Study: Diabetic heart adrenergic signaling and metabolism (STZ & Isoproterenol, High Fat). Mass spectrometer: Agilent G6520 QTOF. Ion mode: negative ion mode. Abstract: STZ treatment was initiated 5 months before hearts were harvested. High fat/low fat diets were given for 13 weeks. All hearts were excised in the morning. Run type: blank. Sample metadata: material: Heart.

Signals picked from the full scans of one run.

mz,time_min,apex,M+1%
712.976,19.17,4.1e3,-
439.909,19.17,2.2e3,24
275.009,19.17,1.9e3,-
326.986,19.17,1.4e3,-
423.939,19.19,2.9e3,-
198.951,19.19,2.2e3,-
389.075,19.19,2.1e3,22
1062.982,19.19,1.4e3,-
439.915,19.22,2.1e3,25
255.003,19.24,4.4e3,-
239.985,19.24,2.0e3,-
183.992,19.24,1.8e3,-
223.122,19.26,2.5e3,19
1020.026,19.26,2.2e3,-
681.507,19.26,1.7e3,-
413.147,19.27,2.7e3,-
483.938,19.27,2.4e3,-
223.123,19.27,1.8e3,26
239.026,19.27,1.7e3,-
423.937,19.29,2.9e3,-
273.990,19.31,4.0e3,-
1041.003,19.31,3.0e3,-
154.966,19.31,2.0e3,-
342.984,19.34,1.6e3,-
399.946,19.35,2.6e3,-
273.058,19.40,2.5e3,-
434.206,19.40,1.5e3,-
735.952,19.42,1.8e3,-
713.972,19.44,4.6e3,36
677.019,19.44,2.9e3,-
201.014,19.44,2.1e3,-
729.947,19.44,2.0e3,31
680.022,19.44,1.6e3,-
678.013,19.44,1.5e3,-
245.000,19.45,2.0e3,-
157.089,19.45,1.7e3,-
679.013,19.45,1.5e3,-
429.143,19.45,1.5e3,-
203.091,19.45,1.4e3,-
384.958,19.47,3.6e3,-
